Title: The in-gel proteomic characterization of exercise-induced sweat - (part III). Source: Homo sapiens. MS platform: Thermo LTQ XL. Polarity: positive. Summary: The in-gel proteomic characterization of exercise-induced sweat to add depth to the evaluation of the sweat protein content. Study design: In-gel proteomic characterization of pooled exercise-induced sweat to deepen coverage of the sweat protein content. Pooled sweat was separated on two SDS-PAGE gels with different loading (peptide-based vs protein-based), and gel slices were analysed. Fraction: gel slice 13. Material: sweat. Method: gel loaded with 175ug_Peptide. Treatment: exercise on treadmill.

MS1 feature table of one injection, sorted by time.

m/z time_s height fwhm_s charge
1113.583 3225 7.2e3 23 -
1110.838 3225 6.1e3 19 -
1008.546 3225 5.5e3 8 -
416.036 3225 3.1e3 54 -
1111.587 3225 2.8e3 14 -
1017.042 3225 2.5e3 18 -
927.820 3229 4.7e3 18 -
1119.381 3229 4.2e3 12 -
369.195 3232 7.3e3 35 -
780.455 3233 2.6e3 30 -
489.056 3234 2.1e3 18 -
1111.088 3238 5.7e3 24 -
351.215 3238 4.6e3 22 -
590.327 3239 3.8e3 26 -
427.231 3239 3.4e3 11 -
366.140 3239 1.9e3 13 -
425.230 3243 2.2e3 10 -
1121.568 3247 3.0e3 29 -
1113.784 3253 6.9e3 14 -
1113.584 3253 5.5e3 12 -
431.086 3253 2.2e3 16 -
1143.099 3255 3.8e3 12 -
1008.545 3257 3.8e3 24 -
367.993 3257 3.1e3 111 -
1113.384 3263 9.8e3 42 -
400.985 3263 5.4e3 87 -
419.995 3265 3.5e3 20 -
409.220 3265 2.7e3 43 -
353.248 3270 3.1e3 15 -
503.108 3277 3.5e3 41 -
1116.584 3278 4.7e3 51 -
1521.967 3280 2.4e3 12 -
1113.784 3286 4.5e3 11 -
1115.780 3287 7.0e3 8 -
1046.567 3287 1.9e3 13 -
393.298 3288 7.4e3 11 -
1112.584 3290 8.4e3 16 -
1110.584 3290 3.4e3 15 -
413.267 3291 4.4e3 84 -
1009.046 3291 3.7e3 37 -
503.108 3294 4.8e3 25 -
1110.834 3294 2.9e3 12 -
1114.585 3297 5.1e3 15 -
780.454 3297 5.1e3 12 -
405.264 3297 3.1e3 11 -
932.481 3300 3.5e3 12 -
351.215 3301 4.9e3 77 -
447.272 3302 3.1e3 21 -
361.026 3305 3.4e3 93 -
360.029 3307 5.3e3 119 -
1142.846 3308 4.1e3 11 2
419.995 3308 2.7e3 17 -
1116.783 3311 5.0e3 48 -
394.301 3313 3.6e3 19 -
682.883 3323 2.6e3 28 -
1115.980 3326 1.4e4 11 -
393.298 3326 9.5e3 30 -
437.215 3326 3.2e3 60 -
486.283 3329 4.3e3 14 -
456.141 3334 9.9e3 18 -
395.149 3334 4.8e3 22 -
503.108 3334 3.2e3 65 -
446.146 3338 5.7e3 20 -
1119.581 3338 4.6e3 34 -
401.166 3338 3.7e3 23 -
1201.692 3338 3.4e3 35 -
1116.983 3343 5.3e3 24 -
927.819 3345 3.2e3 26 -
582.121 3345 3.0e3 23 -
1177.586 3345 2.6e3 23 -
374.148 3345 2.2e3 17 -
370.883 3348 3.1e3 25 -
992.525 3351 3.1e3 53 -
400.985 3354 3.8e3 29 -
357.067 3355 5.3e3 29 -
409.220 3356 2.6e3 47 -
471.191 3363 5.6e3 15 -
1115.782 3369 6.3e3 103 -
709.366 3371 8.5e3 14 -
731.347 3371 6.3e3 13 -
932.482 3371 3.0e3 27 -
351.232 3376 9.4e3 19 -
387.253 3376 7.2e3 22 -
443.210 3376 4.3e3 24 -
1521.903 3389 3.7e3 29 -
419.995 3389 2.4e3 40 -
1116.182 3390 8.9e3 118 -
1120.565 3390 3.9e3 62 -
413.266 3390 3.2e3 54 -
569.213 3400 1.1e4 34 -
687.184 3400 9.3e3 25 -
581.201 3400 6.7e3 35 -
530.204 3400 6.4e3 37 -
357.148 3400 5.9e3 109 -
400.985 3400 4.1e3 89 -
1116.383 3408 1.1e4 35 -
1112.582 3408 8.5e3 54 -
489.217 3408 6.2e3 32 -
529.221 3424 5.0e3 34 -
367.993 3424 3.4e3 99 -
